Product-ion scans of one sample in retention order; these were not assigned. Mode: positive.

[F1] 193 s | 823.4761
strong (>30%): 480.191 593.278 748.405 749.411 762.422 763.427 764.433 795.420 821.498 823.476

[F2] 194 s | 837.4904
strong (>30%): 480.195 550.267 762.418 763.431 776.437 777.441 778.449 837.491
medium (5-30%): 809.434 810.449

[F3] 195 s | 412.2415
strong (>30%): 188.053 409.260 409.760 412.242
medium (5-30%): 154.123 170.117 190.048 207.075 408.758 410.257

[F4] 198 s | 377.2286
strong (>30%): 375.217 377.227
medium (5-30%): 143.109 162.102 215.134 267.119 274.114 330.061 337.141 375.174

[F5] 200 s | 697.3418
strong (>30%): 697.341
medium (5-30%): 203.065 353.265 452.212 535.287 536.290 566.702 694.438
weak (<5%): 407.251 695.314

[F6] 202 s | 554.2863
strong (>30%): 554.285
medium (5-30%): 183.131 275.176 323.216 332.194 355.165 357.164 383.170 552.273 552.310

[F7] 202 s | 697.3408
strong (>30%): 697.343
medium (5-30%): 172.082 201.068 276.231 317.112 536.271 537.278 579.164 668.368 683.457

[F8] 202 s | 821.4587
strong (>30%): 821.456
medium (5-30%): 255.143 480.195 748.407 803.454
weak (<5%): 252.131 287.165 313.211 336.084 716.385

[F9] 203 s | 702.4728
strong (>30%): 702.469
medium (5-30%): 201.069 407.234 424.261 425.256 442.272 630.424 666.446 684.451 699.358

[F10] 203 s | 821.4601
strong (>30%): 821.461
medium (5-30%): 205.081 341.873 480.187 547.347 593.288
weak (<5%): 196.153 450.103 766.404 778.990

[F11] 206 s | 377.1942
strong (>30%): 377.194
medium (5-30%): 375.178 375.212
weak (<5%): 207.065 269.127 287.121 343.224 347.149 347.178 363.236

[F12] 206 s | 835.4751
strong (>30%): 835.477
medium (5-30%): 308.272 378.196 437.196 680.152
weak (<5%): 199.114 523.268 652.284 752.467 817.279

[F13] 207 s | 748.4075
strong (>30%): 748.408
medium (5-30%): 377.190 393.196 437.197 438.194 482.714 607.279 688.749 723.440 746.474

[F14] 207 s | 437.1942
strong (>30%): 437.196
medium (5-30%): 435.242
weak (<5%): 173.102 197.141 303.125 353.205 403.289 427.705 435.191 435.273

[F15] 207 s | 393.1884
strong (>30%): 393.189
medium (5-30%): 140.064 166.040 167.116 180.052 192.102 279.151 334.207 355.098 391.209

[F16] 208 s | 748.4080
strong (>30%): 748.405
medium (5-30%): 211.090 333.210 437.197 438.196 439.204 453.164 535.274 746.357
weak (<5%): 447.316

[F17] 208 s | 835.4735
strong (>30%): 835.475
medium (5-30%): 238.092 302.155 308.177 437.187 480.190 549.237 706.383 707.350 776.412

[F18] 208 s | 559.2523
strong (>30%): 559.251
medium (5-30%): 136.076 210.963 270.985 361.204 510.004 539.407 541.248 545.089 550.269

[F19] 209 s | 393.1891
strong (>30%): 393.189
weak (<5%): 185.007 193.091 223.057 317.208 327.096 357.201 358.223 377.221 391.246

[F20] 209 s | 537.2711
strong (>30%): 311.254 535.287 537.270
medium (5-30%): 230.999
weak (<5%): 167.023 181.143 249.005 291.125 312.263 535.234

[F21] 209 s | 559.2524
strong (>30%): 559.254
medium (5-30%): 270.984
weak (<5%): 176.158 300.266 394.200 437.666 448.711 528.489 539.243 556.328

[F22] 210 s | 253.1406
strong (>30%): 251.163 253.142
medium (5-30%): 95.092 127.078 131.955 157.117 174.088 196.178 210.032 213.007

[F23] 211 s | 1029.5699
strong (>30%): 289.273
medium (5-30%): 290.281 437.187 515.285 516.291 517.274 519.142 559.249 561.252 1026.483

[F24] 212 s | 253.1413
strong (>30%): 251.163 253.142
weak (<5%): 136.976 147.112 187.052 193.152 197.122 200.002 217.194 251.244

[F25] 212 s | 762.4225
strong (>30%): 762.423
medium (5-30%): 311.254 537.268 539.263
weak (<5%): 248.167 444.283 538.279 594.695 656.360 750.247

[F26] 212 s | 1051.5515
strong (>30%): 311.256 537.270
medium (5-30%): 249.003 312.259 535.294 536.274 538.274 539.272 559.253 620.410

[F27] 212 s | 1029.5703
strong (>30%): 289.274 515.290
medium (5-30%): 99.039 137.105 290.276 516.292 553.254 559.251 560.251 656.469

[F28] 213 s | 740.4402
strong (>30%): 188.053 205.080 559.330 560.331
medium (5-30%): 154.123 170.118 179.143 189.056 190.048 740.438

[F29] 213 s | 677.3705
strong (>30%): 677.369
medium (5-30%): 186.043 259.094 336.244 347.094 421.118 477.268 515.315 516.323
weak (<5%): 137.093

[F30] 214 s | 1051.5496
strong (>30%): 311.253 537.270
medium (5-30%): 230.991 312.259 378.145 535.287 538.277 539.270 559.243 1035.462

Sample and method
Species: Cyanobacteria
MS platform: maXis
Preparation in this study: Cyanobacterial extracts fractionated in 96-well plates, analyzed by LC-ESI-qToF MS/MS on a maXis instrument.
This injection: method: LC-ESI-qToF MS/MS, maXis
Title: Cyanobacteria
Repository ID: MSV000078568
